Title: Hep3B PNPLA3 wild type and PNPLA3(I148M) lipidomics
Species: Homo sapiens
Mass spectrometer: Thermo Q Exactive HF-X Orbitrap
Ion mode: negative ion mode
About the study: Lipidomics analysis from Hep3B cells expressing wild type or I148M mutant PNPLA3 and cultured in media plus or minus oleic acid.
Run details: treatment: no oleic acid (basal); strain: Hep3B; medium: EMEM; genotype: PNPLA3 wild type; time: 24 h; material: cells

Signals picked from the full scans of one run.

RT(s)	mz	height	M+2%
656	662.477	7.9e5	-
656	809.518	4.3e5	-
656	856.512	3.9e5	-
657	1520.070	1.0e6	59
657	776.545	1.6e8	13
657	1508.090	3.5e6	46
658	844.532	2.5e6	-
658	770.283	5.1e5	-
658	782.885	4.5e5	-
658	1641.098	3.7e5	-
659	909.549	9.0e6	22
659	776.478	7.5e5	-
659	720.498	5.3e5	-
661	1535.109	6.9e5	20
661	1561.115	6.2e5	-
662	826.635	5.8e5	-
662	840.574	4.4e5	-
663	1558.106	3.0e6	56
663	761.533	4.0e5	-
664	826.561	1.1e8	15
664	894.548	1.5e6	20
664	1608.121	1.4e6	52
664	1534.105	7.9e5	-
664	746.515	5.0e5	-
664	1584.122	7.8e5	54
667	688.493	2.3e7	10
667	1420.038	4.2e5	50
668	861.550	4.0e6	16
670	852.576	1.8e7	16
670	787.551	7.2e5	-
670	860.546	5.3e5	-
671	1566.075	6.0e5	65
671	856.512	4.9e5	-
671	873.550	4.6e5	-
671	792.556	3.7e5	-
671	834.530	3.6e7	16
673	840.553	8.6e5	-
673	1520.070	8.5e5	-
673	738.129	5.1e5	-
673	214.390	4.6e5	-
674	738.509	1.9e8	12
674	714.509	1.5e7	-
674	1478.022	2.7e6	50
674	749.581	2.0e6	14
674	568.495	1.8e6	-
674	1470.054	1.6e6	49
674	636.483	7.0e5	-
674	1574.042	6.2e5	59
674	1546.086	5.9e5	-
674	868.466	4.5e5	-
674	852.501	3.7e5	-
675	806.496	2.4e6	15
675	738.873	6.2e5	-
676	1504.038	1.5e6	43
676	744.389	6.2e5	-
676	732.698	5.8e5	-
677	1496.069	1.7e6	47
678	760.514	1.0e7	13
678	721.503	8.0e6	9
678	1625.064	1.1e6	42
678	1524.092	8.1e5	-
678	214.386	6.5e5	-
678	821.534	6.3e5	-
678	1617.094	5.5e5	76
679	231.931	2.2e6	-
680	885.550	2.0e8	17
680	953.538	1.7e6	20
680	1772.106	1.4e6	55
680	221.387	4.4e5	-
680	1634.075	3.8e5	-
680	311.169	3.7e5	-
681	764.524	1.1e8	13
681	1651.081	2.3e6	59
681	1643.112	1.5e6	53
681	1530.054	8.8e5	51
681	885.066	7.0e5	-
681	877.921	6.3e5	-
681	893.280	6.2e5	-
682	802.561	6.6e7	13
682	1522.084	1.5e6	-
683	747.519	2.7e7	12
683	832.511	1.4e6	-
683	1560.122	5.0e5	-
683	848.544	4.6e5	-
684	802.649	3.9e5	-
684	871.552	5.9e5	-
685	911.566	5.5e6	20
685	1561.126	5.7e5	-
687	790.539	5.9e6	14
687	870.548	1.2e6	-
689	714.508	3.7e7	11
689	782.496	9.7e5	22
689	814.560	5.4e5	-
689	1472.069	4.3e5	55
691	773.535	2.8e6	-
691	861.550	2.3e6	17
691	761.578	9.4e5	-
692	762.591	4.2e5	-
693	810.530	4.6e7	14
693	1568.091	3.7e5	52
694	832.511	1.2e6	-
694	1552.058	3.9e5	51
694	878.517	3.9e5	-
695	740.524	2.8e7	13
696	808.512	6.6e5	-
697	746.514	2.0e6	-
699	864.577	3.7e5	-
699	836.545	1.5e7	14
699	840.578	6.6e5	-
699	726.508	6.0e5	16
701	797.539	3.5e6	16
701	772.529	7.9e5	-
702	764.548	8.1e6	13
703	873.550	1.1e6	-
703	737.583	9.4e5	13
704	797.605	4.2e7	13
704	752.524	1.8e6	16
704	865.592	1.2e6	-
704	825.549	3.7e5	-
705	796.599	2.8e6	-
706	878.592	1.3e6	-
706	786.530	5.7e6	13
707	828.577	3.0e7	14
707	824.546	8.0e5	-
708	896.564	9.4e5	18
709	1096.700	5.6e5	21
710	790.562	2.5e7	13
710	852.576	8.0e6	-
711	709.552	3.8e6	11
711	858.550	7.1e5	-
712	854.591	5.7e6	-
713	775.550	3.4e6	-
713	801.566	1.1e6	-
714	740.524	1.4e7	12
714	773.535	1.4e6	-
714	856.599	8.1e5	-
716	702.508	4.6e6	11
717	764.524	5.4e7	-
717	887.566	1.5e7	14
717	817.580	2.1e6	6
717	832.511	1.4e6	-
718	911.566	1.8e6	26
720	766.537	1.3e7	12
720	816.577	4.1e6	-
722	728.524	5.0e6	14
722	722.514	1.6e6	14
722	840.577	1.4e6	-
726	582.511	2.6e7	9
726	650.498	1.4e7	9
726	778.539	2.7e6	16
726	599.501	1.1e6	11
726	861.551	4.2e5	-
726	752.524	1.7e7	13
726	536.505	2.2e6	8
726	572.482	1.3e6	34
726	820.512	6.8e5	17
727	748.529	2.4e6	-
727	862.558	4.2e5	15
729	814.601	8.9e5	-
729	735.520	4.4e5	11
730	774.530	1.2e6	-
731	899.566	1.0e6	24
732	812.545	1.7e7	14
732	836.545	2.6e6	20
733	793.629	7.6e5	-
737	248.960	3.3e6	-
738	761.537	5.5e5	15
739	799.550	6.6e5	-
740	728.524	1.9e6	-
740	813.597	1.7e6	-
740	842.593	8.8e5	-
740	794.633	3.8e5	-
743	766.540	5.0e6	13
743	838.597	4.6e5	-
744	913.582	3.6e6	17
744	608.526	2.0e6	8
744	676.514	1.6e6	10
744	843.593	7.9e5	12
744	904.607	6.6e5	-
745	775.598	1.1e7	12
745	878.592	6.2e6	-
745	715.575	6.3e5	-
746	740.524	5.0e6	12
747	908.521	3.6e5	-
748	880.607	4.5e6	15
748	846.548	2.7e6	12
749	778.561	1.2e8	13
749	887.566	7.5e6	15
749	718.540	3.3e6	9
749	1512.121	2.2e6	46
749	778.959	4.7e5	-
750	1538.137	4.5e6	41
750	816.552	1.6e6	-
750	906.623	6.3e5	-
750	1525.104	4.3e5	69
750	214.380	3.6e5	-
751	795.553	4.3e5	-
752	875.569	5.2e5	-
753	804.437	4.6e5	-
753	804.135	4.5e5	-
